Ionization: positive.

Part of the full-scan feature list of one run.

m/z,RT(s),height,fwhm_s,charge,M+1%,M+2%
240.099,355,5.6e3,4,-,-,-
621.282,355,5.5e3,3,1,34,-
319.194,355,4.9e3,3,1,23,-
391.244,355,4.9e3,5,1,26,-
313.635,355,3.8e3,3,2,43,-
588.314,355,2.9e3,3,1,39,-
566.322,355,1.9e4,3,1,27,-
628.291,355,7.3e3,4,1,34,-
283.661,356,3.2e3,3,-,-,-
272.933,356,8.8e3,2,-,-,-
333.623,356,4.7e3,3,2,39,-
217.104,356,3.1e3,8,-,-,-
283.657,356,3.0e3,4,-,-,-
272.936,356,8.1e3,6,-,-,-
282.903,357,4.4e3,7,-,-,-
442.354,357,9.4e3,4,1,25,-
260.638,357,6.5e3,3,-,-,-
521.197,358,6.7e3,3,-,-,-
257.979,358,3.7e3,8,-,-,-
125.087,358,3.3e3,6,-,-,-
570.281,358,1.9e4,4,1,29,6
503.187,358,9.8e3,3,-,-,-
564.242,358,4.9e3,3,1,32,-
385.274,358,3.6e3,4,1,28,-
548.275,358,7.7e3,3,1,26,-
282.625,358,5.2e3,3,2,32,-
608.223,359,3.6e3,4,-,-,-
236.999,359,2.9e3,20,-,-,-
603.293,359,1.9e4,4,-,-,-
522.283,359,1.1e4,2,1,23,-
659.251,359,1.0e4,4,1,32,-
643.281,359,8.2e3,3,-,-,-
584.229,359,4.5e3,4,-,-,-
301.075,359,4.0e3,61,-,-,-
345.623,359,3.3e3,3,-,-,-
295.656,359,2.9e3,3,2,57,-
546.282,359,2.3e4,2,1,24,-
652.289,359,5.9e3,2,-,-,-
302.213,359,2.9e3,4,-,-,-
524.274,360,2.1e4,3,1,22,-
497.197,360,1.8e4,3,1,22,-
540.239,360,1.5e4,3,-,-,-
361.272,360,1.2e4,4,1,25,-
258.623,360,8.7e3,4,2,29,-
337.274,360,8.6e3,4,-,-,-
289.599,360,3.9e3,1,-,-,-
455.185,360,3.5e3,4,-,-,-
479.186,360,2.3e4,4,1,22,-
270.625,360,1.4e4,4,2,31,-
473.197,360,1.2e4,4,1,20,-
500.273,360,1.0e4,4,1,26,-
516.241,360,8.3e3,3,1,21,-
484.279,360,7.7e3,3,1,27,-
502.522,360,6.7e3,2,-,-,-
460.280,360,5.2e3,2,1,29,-
258.130,360,3.7e3,11,-,-,-
318.877,361,1.1e4,2,-,-,-
605.803,361,7.6e3,2,-,-,-
231.910,361,7.4e3,2,-,-,-
101.950,361,7.3e3,1,-,-,-
100.114,361,4.3e3,2,-,-,-
530.291,361,1.0e4,3,2,52,-
325.637,361,5.1e3,5,2,50,-
518.288,361,3.8e3,3,2,55,-
483.246,361,2.2e4,3,-,-,-
520.873,361,2.0e4,2,1,45,-
542.558,361,1.9e4,2,-,-,-
457.400,361,1.9e4,3,1,25,-
459.355,361,1.8e4,4,1,24,-
582.295,361,1.4e4,3,1,26,-
627.295,361,1.4e4,4,-,-,-
283.657,361,1.3e4,4,-,-,-
313.634,361,1.1e4,4,2,43,-
507.248,361,1.1e4,4,-,-,-
508.340,361,1.1e4,4,1,23,-
544.762,361,9.3e3,2,-,-,-
563.310,361,9.2e3,3,2,69,-
330.122,361,8.8e3,4,-,-,-
651.295,361,6.9e3,3,-,-,-
521.985,361,5.2e3,1,-,-,-
612.314,361,5.2e3,3,1,35,-
240.099,361,4.9e3,3,-,-,-
562.302,361,4.6e3,3,2,76,-
343.194,361,4.5e3,4,-,-,-
552.323,361,4.2e3,3,-,-,-
626.271,361,4.2e3,4,-,-,-
619.258,361,4.2e3,4,1,38,-
330.613,361,4.2e3,3,-,-,-
342.120,361,4.2e3,2,-,-,-
300.634,361,3.7e3,4,-,-,-
437.375,361,3.4e3,3,1,30,-
642.247,361,3.3e3,3,-,-,-
581.798,361,3.3e3,3,-,-,-
566.567,361,3.0e3,2,-,-,-
689.258,361,2.9e3,4,1,38,-
621.282,362,2.0e4,4,1,22,-
333.624,362,1.4e4,4,2,42,-
645.281,362,1.0e4,4,1,27,-
319.194,362,4.7e3,4,-,-,-
281.645,362,4.6e3,3,-,-,-
550.302,362,4.3e3,2,2,56,-
531.321,362,4.2e3,3,2,75,-
543.824,362,3.5e3,3,-,-,-
308.621,362,3.0e3,3,2,35,-
588.313,362,1.0e4,4,1,31,-
327.079,362,4.7e3,4,1,18,-
610.310,362,3.3e3,3,1,47,-
82.018,363,3.9e3,3,-,-,-
570.353,364,7.9e3,3,1,32,-
790.560,364,3.8e3,3,1,42,-
289.153,365,3.1e3,3,-,-,-
231.910,365,5.2e3,3,-,-,-
125.087,365,3.7e3,16,-,-,-
616.345,366,1.4e4,4,1,25,-
282.903,366,4.5e3,10,-,-,-
257.979,366,4.0e3,16,-,-,-
327.650,366,4.1e3,4,2,31,-
330.335,366,9.1e3,4,1,22,-
466.293,366,8.1e3,4,1,24,-
82.014,366,4.0e3,31,-,-,-
330.339,367,9.3e3,3,-,-,-
448.340,367,2.0e4,3,1,27,-
235.169,367,1.5e4,3,1,17,-
386.327,367,4.8e3,3,1,31,-
363.289,368,4.5e3,5,1,28,-
528.308,368,1.5e4,3,1,25,-
273.646,368,1.3e4,4,2,26,-
504.307,368,5.4e3,3,1,24,-
592.292,368,3.8e3,2,-,-,-
530.322,369,7.7e3,4,1,24,-
572.299,369,5.3e3,5,1,33,-
354.286,369,3.1e3,5,-,-,-
313.273,369,9.0e3,4,1,22,-
395.277,369,4.8e3,5,-,-,-
654.300,369,3.0e3,7,-,-,-
454.291,369,1.2e4,3,1,22,-
304.655,369,1.1e4,3,2,36,-
231.910,369,4.7e3,5,-,-,-
246.623,369,2.9e3,3,-,-,-
292.653,370,1.2e4,2,2,34,-
568.336,370,7.4e3,4,1,35,-
319.225,370,3.5e3,5,-,-,-
592.333,370,5.1e3,2,-,-,-
165.990,370,3.8e3,19,-,-,-
630.311,370,3.1e3,4,1,34,-
240.099,370,4.1e3,3,-,-,-
335.192,370,3.1e3,4,-,-,-
301.637,370,3.1e3,3,2,39,-
496.567,370,9.6e3,2,-,-,-
309.624,370,8.0e3,3,2,29,-
276.654,370,4.1e3,4,-,-,-
580.292,371,1.7e4,3,1,28,6
597.282,371,5.7e3,3,1,27,-
515.275,371,3.3e3,4,-,-,-
369.351,372,7.5e3,71,1,32,-
272.936,372,8.1e3,15,-,-,-
359.173,372,5.7e3,3,-,-,-
257.210,372,5.4e3,4,-,-,-
502.289,372,2.9e3,8,-,-,-
279.096,373,7.8e3,5,-,-,-
437.196,373,3.1e3,4,1,30,-
217.107,373,3.7e3,3,-,-,-
217.104,373,3.9e3,8,-,-,-
273.955,373,3.3e3,14,-,-,-
603.529,373,3.3e3,5,-,-,-
526.288,374,3.4e3,3,1,30,-
271.633,374,3.1e3,3,2,31,-
303.232,375,5.5e3,4,1,20,-
332.331,375,4.5e3,3,1,23,-
499.212,375,4.1e3,4,1,26,-
354.289,375,2.9e3,4,-,-,-
796.538,375,1.3e4,3,1,42,14
363.289,375,4.0e3,7,1,30,-
548.297,375,1.4e4,4,1,25,-
340.657,375,1.2e4,4,2,32,-
334.631,375,6.8e3,3,2,38,-
647.299,375,4.0e3,3,-,-,-
630.308,376,1.2e4,3,1,32,10
546.593,376,1.0e4,2,-,-,-
680.307,376,6.2e3,4,1,32,-
664.340,376,5.1e3,4,1,40,-
284.668,376,5.0e3,2,-,-,-
600.349,376,1.3e4,4,1,28,-
757.467,376,1.1e4,3,-,-,-
297.261,376,3.7e3,3,-,-,-
319.654,376,3.2e3,3,2,32,-
530.322,376,3.9e3,5,-,-,-
316.232,376,3.0e3,4,-,-,-
151.096,377,8.2e3,3,-,-,-
255.631,377,5.5e3,3,-,-,-
538.242,377,5.3e3,3,1,35,-
691.462,377,4.2e3,3,-,-,-
490.223,377,3.7e3,4,-,-,-
165.106,377,2.9e3,2,-,-,-
336.310,377,1.4e4,3,1,16,-
329.209,377,7.4e3,3,1,19,-
454.513,377,7.1e3,2,-,-,-
375.204,377,4.6e3,5,1,20,-
380.336,377,3.8e3,3,-,-,-
729.416,377,3.4e3,4,1,42,-
246.623,377,2.2e4,3,2,24,-
492.240,377,1.9e4,3,1,20,-
449.197,377,9.9e3,3,1,22,10
540.822,378,3.1e3,3,-,-,-
494.291,378,1.6e4,3,2,52,-
279.092,378,9.1e3,6,-,-,-
685.389,378,5.3e3,4,1,33,-
513.264,378,4.0e3,3,2,49,-
647.437,378,8.3e3,4,-,-,-
664.723,378,5.1e3,3,-,-,-
524.297,379,1.9e4,3,1,30,77
502.347,379,1.5e4,3,1,31,-
301.633,379,1.4e4,4,2,42,-
289.177,379,8.6e3,4,2,45,-
991.669,379,8.4e3,3,1,51,-
598.276,379,8.2e3,3,1,23,-
318.624,379,7.1e3,3,2,35,-
602.273,379,7.1e3,4,-,-,-
586.303,379,6.9e3,3,1,34,-
318.119,379,6.0e3,4,-,-,-
619.261,379,4.8e3,3,-,-,-
258.643,379,4.2e3,3,-,-,-
297.147,379,3.9e3,4,2,32,-
564.315,379,1.6e4,4,1,30,19
497.972,379,1.5e4,3,-,-,-
507.323,379,1.3e4,2,2,67,-
518.732,379,8.9e3,2,-,-,-
318.617,379,7.1e3,5,-,-,-
762.979,379,7.1e3,3,2,89,-
618.247,379,6.1e3,3,-,-,-
557.798,379,6.1e3,3,2,52,-
356.527,379,5.8e3,3,3,58,-
374.191,379,5.0e3,4,2,34,-
277.669,379,4.6e3,3,2,38,-
595.262,379,4.6e3,4,-,-,-
565.783,379,3.9e3,3,-,-,-
664.246,379,3.7e3,4,-,-,-
765.979,379,3.6e3,3,2,98,-
534.789,379,3.5e3,3,-,-,-
620.690,379,1.2e4,3,-,-,-
603.409,379,9.9e3,4,-,-,-
475.214,379,9.0e3,4,-,-,-
450.358,379,7.8e3,3,1,29,-
259.634,379,7.5e3,3,-,-,-
641.367,379,6.9e3,4,-,-,-
177.957,379,6.5e3,5,-,-,-
269.643,379,6.0e3,2,-,-,-
665.258,379,5.0e3,4,1,36,-
648.463,379,3.5e3,3,1,34,-
279.096,380,8.9e3,3,-,-,-
184.073,380,1.8e4,4,-,-,-
559.383,380,1.6e4,4,-,-,-
366.336,380,3.1e3,3,-,-,-
576.655,381,1.7e4,3,-,-,-
570.353,381,1.3e4,3,1,28,-
240.099,381,7.4e3,5,-,-,-
629.315,381,5.8e3,3,1,41,-
485.262,381,5.0e3,3,-,-,-
604.435,381,4.8e3,3,-,-,-
541.324,381,4.0e3,3,2,68,-
592.341,381,3.0e3,3,-,-,-
304.655,381,3.0e3,3,2,50,-
365.136,381,1.2e4,8,1,22,-
272.666,381,1.1e4,3,2,40,-
607.309,381,8.4e3,3,1,23,-
393.261,381,4.3e3,9,1,20,-
322.631,381,1.4e4,4,2,30,-
623.296,381,8.2e3,3,1,30,-
504.345,381,5.9e3,4,1,26,-
314.644,381,5.3e3,4,-,-,-
541.330,381,4.9e3,3,2,55,-
299.171,381,3.8e3,6,-,-,-
572.298,381,3.0e3,3,-,-,-
515.357,381,2.1e4,3,-,-,-
532.618,381,1.7e4,3,-,-,-
553.312,381,9.6e3,4,1,26,-
560.411,381,6.8e3,4,1,32,-
321.210,381,4.3e3,3,-,-,-
590.328,381,3.5e3,3,1,41,-
509.287,382,8.6e3,4,1,27,-
233.190,382,3.2e3,4,-,-,-
399.251,382,1.5e4,4,-,-,-
516.383,382,1.0e4,3,1,28,-
488.583,382,7.9e3,3,-,-,-
437.197,382,4.4e3,7,-,-,-
573.299,382,3.1e3,3,-,-,-
472.359,383,1.5e4,4,1,28,-
402.353,383,9.7e3,4,1,21,-
465.259,383,7.4e3,4,-,-,-
315.180,383,5.1e3,4,-,-,-
377.208,383,4.0e3,4,1,24,-
435.812,383,3.4e3,4,-,-,-
272.933,383,6.9e3,7,-,-,-
356.278,383,6.8e3,3,1,22,-
437.204,383,4.8e3,3,-,-,-
449.504,383,3.2e3,3,-,-,-
428.333,383,1.3e4,5,1,24,-
271.154,383,9.2e3,3,-,-,-
405.467,383,6.5e3,3,-,-,-
400.550,383,6.1e3,2,-,-,-
217.104,383,3.9e3,3,-,-,-
227.127,383,3.2e3,3,-,-,-
121.064,383,2.9e3,5,-,-,-
239.966,384,8.8e3,8,1,21,20
435.307,384,6.7e3,4,2,60,-
270.316,384,6.3e3,4,1,20,-
231.907,384,4.4e3,8,-,-,-
282.907,384,3.9e3,3,-,-,-
317.209,384,2.1e4,4,1,20,-
239.969,384,8.6e3,5,-,-,-
277.216,384,8.4e3,4,-,-,-
391.243,384,5.7e3,4,1,24,-
282.903,384,4.3e3,8,-,-,-
530.323,384,3.4e3,3,-,-,-
256.954,384,3.2e3,12,-,-,-
184.002,384,9.4e3,4,-,-,-
272.936,384,6.7e3,4,-,-,-
399.770,384,4.3e3,41,-,-,-
626.375,385,6.5e3,4,1,31,-
303.232,385,5.3e3,4,1,20,-
504.307,385,1.2e4,3,1,25,-
572.371,385,7.4e3,4,1,28,-
385.187,385,3.2e3,2,-,-,-
261.130,386,2.9e3,13,-,-,-
316.232,386,4.1e3,4,-,-,-
292.655,386,6.9e3,3,2,34,-
278.607,386,4.9e3,2,-,-,-
258.130,386,3.7e3,10,-,-,-
354.283,386,3.1e3,10,-,-,-
587.162,386,3.0e3,5,1,32,-
251.642,386,7.6e3,4,2,38,-
301.608,386,5.6e3,4,2,31,-
536.228,386,5.6e3,4,1,29,40
278.604,386,4.4e3,5,-,-,-
586.243,386,4.0e3,3,-,-,-
581.254,386,3.3e3,3,-,-,-
564.261,386,3.2e3,3,-,-,-
568.339,387,1.0e4,3,1,26,-
498.230,387,8.7e3,4,-,-,-
480.705,387,8.6e3,2,-,-,-
459.245,387,7.0e3,4,-,-,-
308.294,387,5.7e3,4,-,-,-
457.203,387,6.5e3,5,1,23,-
997.557,387,3.4e3,2,1,52,-
780.550,387,3.2e3,9,1,45,-
284.330,387,7.8e3,4,-,-,-
539.279,387,7.2e3,3,2,53,-
470.384,387,5.3e3,3,-,-,-
531.293,387,4.0e3,3,2,51,-
630.317,388,7.0e3,4,1,21,-
512.316,388,6.4e3,3,2,67,-
475.412,388,4.6e3,4,1,27,-
528.363,388,2.1e4,3,1,21,-
314.642,388,1.4e4,4,2,44,-
368.352,388,3.6e3,4,-,-,-
690.259,388,3.5e3,4,-,-,-
478.275,388,3.5e3,2,2,55,-
508.755,388,3.3e3,4,-,-,-
309.630,388,3.3e3,4,-,-,-
524.007,388,2.1e4,3,-,-,-
499.297,388,1.7e4,3,2,56,-
544.758,388,1.2e4,3,-,-,-
552.318,388,1.2e4,3,2,59,-
533.841,388,9.1e3,3,2,38,-
184.072,388,9.1e3,3,-,-,-
583.813,388,6.0e3,3,2,56,-
177.957,388,5.7e3,5,-,-,-
271.650,388,4.3e3,5,-,-,-
805.001,388,4.3e3,2,2,92,-
524.157,388,4.2e3,2,-,-,-
691.272,388,4.2e3,4,1,35,-
602.293,388,3.3e3,3,-,-,-
288.141,388,3.1e3,3,-,-,-
836.498,388,2.9e3,3,2,85,-
289.658,389,2.2e4,4,2,30,-
238.627,389,1.6e4,4,2,25,-
590.330,389,1.4e4,4,1,36,22
273.166,389,1.4e4,4,2,52,-
433.202,389,8.3e3,4,1,23,-
331.623,389,7.7e3,5,2,28,-
802.001,389,7.3e3,3,2,93,-
644.263,389,7.3e3,4,-,-,-
282.652,389,6.7e3,4,-,-,-
628.288,389,6.3e3,4,-,-,-
645.280,389,5.7e3,4,1,37,-
550.316,389,5.0e3,3,2,49,-
373.871,389,4.6e3,3,3,69,-
266.287,389,4.1e3,3,-,-,-
621.275,389,3.8e3,3,-,-,-
997.578,389,3.7e3,2,-,-,-
591.798,389,3.6e3,3,-,-,-
596.281,389,3.1e3,5,-,-,-
460.278,389,2.1e4,4,1,20,-
476.242,389,1.2e4,3,-,-,-
506.286,389,1.1e4,6,1,34,17
438.512,389,9.7e3,3,-,-,-
612.318,389,7.9e3,3,-,-,-
331.127,389,7.8e3,4,-,-,-
372.347,389,6.9e3,4,1,24,-
387.197,389,3.0e3,5,-,-,-
